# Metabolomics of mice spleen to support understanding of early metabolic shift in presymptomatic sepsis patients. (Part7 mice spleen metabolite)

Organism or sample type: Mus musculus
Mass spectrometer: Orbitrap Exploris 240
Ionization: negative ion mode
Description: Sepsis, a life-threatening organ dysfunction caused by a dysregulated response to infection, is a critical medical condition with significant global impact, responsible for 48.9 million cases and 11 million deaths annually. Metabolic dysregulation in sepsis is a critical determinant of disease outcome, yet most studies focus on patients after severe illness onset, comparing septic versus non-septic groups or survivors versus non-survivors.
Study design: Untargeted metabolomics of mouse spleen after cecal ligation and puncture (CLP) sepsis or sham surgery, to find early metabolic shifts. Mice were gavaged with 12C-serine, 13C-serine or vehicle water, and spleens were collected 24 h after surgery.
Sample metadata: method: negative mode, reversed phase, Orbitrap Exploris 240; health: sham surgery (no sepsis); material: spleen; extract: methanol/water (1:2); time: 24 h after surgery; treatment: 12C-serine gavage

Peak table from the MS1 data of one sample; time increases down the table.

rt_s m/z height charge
363 520.112 3.4e5 1
363 322.993 2.4e5 1
363 287.016 1.6e5 -
363 639.348 1.5e5 -
363 461.244 1.5e5 1
363 323.982 1.5e5 -
363 269.073 1.4e5 -
363 357.961 1.4e5 -
363 328.019 1.1e5 -
363 333.022 1.0e5 -
363 652.340 7.1e4 -
363 271.070 7.0e4 -
363 357.214 6.9e4 -
363 296.092 6.8e4 -
363 373.173 6.3e4 -
364 350.021 4.1e5 -
364 538.119 3.0e5 1
364 351.029 2.9e5 -
364 348.160 2.1e5 -
364 947.522 1.5e5 2
364 574.096 1.4e5 -
364 581.321 1.4e5 -
364 680.880 1.3e5 -
364 129.056 1.0e5 -
364 305.023 8.7e4 -
364 419.016 8.3e4 -
364 376.976 8.2e4 -
364 341.989 7.8e4 -
364 353.029 7.2e4 -
364 462.151 6.8e4 -
364 692.362 2.7e5 2
364 581.255 2.7e5 1
364 339.992 2.4e5 -
364 341.000 1.4e5 -
364 344.183 1.2e5 -
364 375.969 1.1e5 -
364 567.188 8.6e4 -
364 521.182 7.4e4 -
364 514.214 7.1e4 -
364 377.966 7.0e4 -
364 750.428 6.5e4 -
364 329.183 6.2e4 -
365 392.108 2.9e5 -
365 423.037 2.3e5 -
365 378.040 1.6e5 -
365 369.214 1.1e5 -
365 413.008 1.1e5 -
365 258.146 7.5e4 -
365 411.225 5.8e4 -
366 582.289 3.4e5 1
366 272.161 2.4e5 -
366 741.358 2.2e5 1
366 316.188 1.7e5 -
366 261.008 1.6e5 -
366 302.172 1.5e5 -
366 582.316 1.4e5 1
366 564.308 1.3e5 -
366 171.012 1.1e5 -
366 304.134 8.8e4 -
366 530.740 7.9e4 -
366 366.180 4.9e5 1
366 393.199 4.0e5 -
366 376.188 3.8e5 1
366 465.097 2.8e5 -
366 560.367 2.6e5 -
366 475.126 2.5e5 -
366 286.177 2.3e5 -
366 455.068 2.0e5 1
366 430.129 1.6e5 -
366 389.187 1.3e5 -
366 384.123 1.3e5 -
366 356.200 1.2e5 -
366 669.400 1.1e5 -
366 212.002 8.3e4 -
367 592.340 3.9e5 -
367 357.251 2.8e5 -
367 364.049 2.0e5 -
367 433.210 1.2e5 1
367 366.046 6.7e4 -
367 354.020 6.1e4 -
368 523.264 4.1e5 -
368 375.121 3.6e5 -
368 396.022 3.4e5 -
368 366.016 1.6e5 -
368 308.125 1.5e5 -
368 320.162 1.3e5 -
368 402.149 1.1e5 -
368 346.162 1.0e5 -
368 463.260 9.5e4 -
368 583.253 9.5e4 -
368 361.053 8.2e4 -
368 355.199 7.5e4 -
368 321.018 6.3e4 -
368 274.120 3.5e5 -
368 358.198 3.2e5 -
368 394.998 1.7e5 -
368 394.199 1.4e5 1
368 315.117 1.1e5 -
368 277.087 1.0e5 -
368 523.243 9.7e4 -
368 385.977 8.3e4 -
369 405.027 5.2e5 1
369 491.291 4.8e5 1
369 464.165 4.8e5 -
369 300.193 4.5e5 -
369 360.029 4.2e5 1
369 374.097 4.1e5 -
369 386.149 4.1e5 1
369 629.316 3.8e5 -
369 348.005 3.5e5 -
369 328.092 2.9e5 -
369 245.114 2.3e5 -
369 396.178 2.1e5 -
369 401.032 1.8e5 -
369 413.168 1.7e5 -
369 659.322 1.6e5 2
369 431.288 1.3e5 -
369 271.070 1.2e5 -
369 488.252 1.1e5 -
369 350.000 1.1e5 -
369 414.186 1.1e5 -
369 338.984 1.0e5 -
369 318.147 9.1e4 -
369 589.185 8.6e4 -
369 394.011 8.4e4 -
369 600.319 6.9e4 -
369 471.208 6.7e4 -
369 505.959 6.3e4 -
369 205.035 6.1e4 -
369 428.017 6.1e4 -
370 349.013 4.0e5 -
370 374.078 3.8e5 1
370 371.230 2.8e5 -
370 343.149 1.8e5 -
370 451.168 1.8e5 -
370 385.257 1.6e5 -
370 372.214 1.4e5 -
370 457.303 1.4e5 -
370 370.084 1.4e5 -
370 378.167 1.4e5 -
370 485.223 1.3e5 -
370 329.081 1.3e5 -
370 364.188 1.2e5 -
370 297.143 1.2e5 -
370 669.337 1.0e5 -
370 814.422 9.8e4 -
370 366.215 9.0e4 -
370 558.236 8.2e4 -
370 319.052 8.0e4 -
370 230.153 7.7e4 -
370 387.225 7.7e4 -
370 355.028 6.0e4 -
370 346.209 2.6e5 -
370 403.183 2.3e5 -
370 526.231 2.0e5 -
370 300.204 1.8e5 -
370 573.753 1.4e5 2
370 453.226 1.4e5 -
370 322.141 1.1e5 -
370 859.407 1.1e5 -
370 324.133 1.0e5 -
370 145.051 6.4e4 -
371 142.051 4.6e5 -
371 148.044 4.0e5 -
371 713.376 2.4e5 -
371 465.272 2.1e5 -
371 336.157 1.8e5 -
371 495.283 1.8e5 -
371 525.088 1.4e5 -
371 783.474 1.1e5 -
371 849.449 1.1e5 -
371 782.405 1.1e5 1
371 234.061 9.4e4 -
371 289.979 9.4e4 -
371 334.977 9.0e4 -
371 315.927 8.3e4 -
372 554.147 4.9e5 -
372 471.225 3.5e5 -
372 370.002 2.8e5 -
372 568.299 2.7e5 1
372 620.135 2.5e5 -
372 335.034 2.4e5 -
372 432.153 2.2e5 -
372 333.107 2.1e5 -
372 389.984 1.7e5 -
372 303.096 1.6e5 -
372 493.234 1.6e5 -
372 746.420 1.5e5 -
372 730.360 1.3e5 2
372 523.218 1.3e5 -
372 376.037 1.3e5 -
372 328.116 1.2e5 -
372 325.005 1.2e5 -
372 359.974 1.2e5 -
372 360.042 1.1e5 -
372 371.999 1.1e5 -
372 360.981 9.3e4 -
372 117.056 9.0e4 -
372 391.981 8.6e4 -
372 361.971 7.7e4 -
372 401.094 7.0e4 -
372 600.152 6.9e4 -
372 480.964 6.9e4 -
372 173.082 6.6e4 -
372 392.989 6.5e4 -
372 337.034 6.4e4 -
372 164.072 6.3e4 -
372 356.183 6.1e4 -
372 399.189 4.3e5 1
372 354.007 3.9e5 -
372 338.149 2.7e5 1
372 416.165 2.5e5 1
372 259.130 2.0e5 -
372 508.277 2.0e5 -
372 542.283 1.6e5 -
372 355.015 1.5e5 -
372 484.197 1.5e5 -
372 514.214 1.3e5 -
372 436.197 1.2e5 -
372 511.216 1.2e5 -
372 390.992 1.1e5 -
372 356.004 1.1e5 -
372 562.214 1.1e5 -
372 433.032 8.7e4 -
372 367.044 7.8e4 -
372 348.178 6.7e4 -
372 291.116 5.8e4 -
373 392.183 5.2e5 -
373 102.949 3.4e5 -
373 386.155 3.2e5 -
373 316.152 3.1e5 -
373 129.056 2.3e5 -
373 747.368 1.3e5 -
373 308.138 9.5e4 -
373 601.768 8.2e4 -
373 641.400 8.1e4 -
373 335.157 7.6e4 -
373 400.220 6.4e4 -
374 423.202 2.4e5 1
374 450.221 1.3e5 -
374 380.146 1.3e5 -
374 330.167 1.2e5 -
374 387.225 9.8e4 -
374 433.231 7.8e4 -
374 501.218 3.5e5 1
374 225.897 2.9e5 -
374 331.141 2.4e5 -
374 498.341 2.3e5 1
374 790.389 2.1e5 1
374 302.172 1.3e5 -
374 400.134 1.1e5 -
374 373.209 1.0e5 -
374 402.149 9.3e4 -
374 322.118 9.1e4 -
374 288.157 8.9e4 -
374 127.870 6.7e4 -
374 450.150 6.7e4 -
374 217.866 6.5e4 -
374 372.133 6.4e4 -
375 322.141 3.1e5 1
375 444.197 2.4e5 -
375 366.180 2.1e5 1
375 389.183 1.7e5 -
375 406.050 1.5e5 1
375 312.193 1.3e5 -
375 387.189 9.3e4 -
375 375.121 9.2e4 -
375 553.299 9.0e4 1
375 275.104 8.8e4 -
375 315.096 8.0e4 -
375 460.191 7.5e4 -
375 376.209 7.1e4 -
375 396.021 7.1e4 -
375 973.528 6.6e4 -
376 805.925 4.0e5 2
376 341.183 2.1e5 1
376 392.031 8.7e4 -
376 309.109 6.6e4 -
376 100.934 4.1e5 -
376 814.350 2.1e5 -
376 458.299 1.5e5 -
376 525.269 1.1e5 -
376 429.236 9.3e4 -
376 463.220 7.8e4 -
377 164.072 2.4e5 -
377 301.081 1.7e5 -
377 414.186 1.3e5 -
377 605.295 1.2e5 -
377 378.016 1.2e5 -
377 379.024 1.1e5 -
377 333.018 8.7e4 -
377 314.172 6.1e4 -
377 778.361 6.0e4 -
378 344.219 4.3e5 -
378 372.214 3.7e5 -
378 300.193 3.4e5 -
378 358.198 2.9e5 -
378 311.943 1.7e5 -
378 83.152 1.7e5 -
378 346.162 8.7e4 -
378 332.165 7.9e4 -
378 464.228 6.4e4 -
378 336.170 1.2e5 -
378 357.214 9.7e4 -
378 367.050 8.0e4 -
378 450.095 8.0e4 -
378 556.299 7.9e4 -
378 542.999 6.0e4 -
379 481.301 5.1e5 -
379 319.052 4.6e5 1
379 354.021 4.1e5 -
379 185.166 4.0e5 -
379 512.230 3.7e5 -
379 370.084 2.7e5 1
379 346.198 2.5e5 -
379 515.239 2.4e5 -
379 689.400 2.2e5 1
379 356.018 2.2e5 -
379 365.131 2.1e5 -
379 355.028 2.0e5 -
379 265.133 2.0e5 -
379 536.309 1.8e5 -
379 556.241 1.8e5 -
379 357.025 1.7e5 -
379 397.068 1.7e5 -
379 475.011 1.6e5 -
379 571.214 1.5e5 -
379 314.134 1.3e5 -
379 82.489 1.3e5 -
379 298.177 1.2e5 -
379 306.146 1.2e5 -
379 546.212 1.2e5 -
379 359.114 1.1e5 -
379 255.152 9.5e4 -
379 203.087 9.2e4 -
379 778.927 9.2e4 2
379 333.076 8.8e4 -
379 517.236 8.4e4 -
379 428.288 7.9e4 -
379 626.223 7.9e4 -
379 342.058 7.9e4 -
379 287.114 6.8e4 -
379 312.079 6.7e4 -
379 362.054 6.7e4 -
379 377.027 6.5e4 -
379 130.088 5.9e4 -
380 608.367 3.0e5 -
380 345.125 1.8e5 -
380 596.379 1.8e5 -
380 352.151 1.1e5 -
380 358.083 1.0e5 -
380 415.220 1.0e5 -
380 529.282 1.0e5 -
380 318.044 9.4e4 -
380 796.414 9.1e4 -
380 428.216 8.6e4 -
380 342.122 8.2e4 -
380 727.336 3.7e5 2
380 328.073 3.0e5 -
380 523.314 2.6e5 -
380 560.367 2.0e5 -
380 576.226 2.0e5 -
380 596.306 1.9e5 -
380 314.208 1.8e5 -
380 480.208 1.1e5 -
380 492.197 1.0e5 -
380 359.173 8.6e4 -
380 442.066 8.4e4 -
380 621.362 8.1e4 -
381 834.402 2.1e5 2
381 859.444 1.8e5 2
381 387.056 8.4e4 -
381 651.294 6.8e4 -
381 476.217 6.1e4 -
382 165.019 3.8e5 1
382 691.817 3.0e5 2
382 505.192 1.7e5 -
382 121.029 1.6e5 -
382 427.176 1.5e5 -
382 454.195 8.8e4 -
382 408.063 3.0e5 -
382 625.819 2.7e5 2
382 493.303 2.2e5 -
382 398.034 1.7e5 -
382 259.130 9.0e4 -
382 691.392 7.6e4 -
383 402.178 5.0e5 -
383 679.822 3.6e5 2
383 595.271 3.5e5 1
383 517.255 3.3e5 -
383 648.301 3.2e5 2
383 331.141 2.3e5 -
383 527.286 2.1e5 -
383 481.278 1.8e5 -
383 260.104 1.8e5 -
383 544.274 1.6e5 1
383 519.249 1.5e5 1
383 528.268 1.5e5 -
383 516.172 1.2e5 -
383 762.430 1.2e5 -
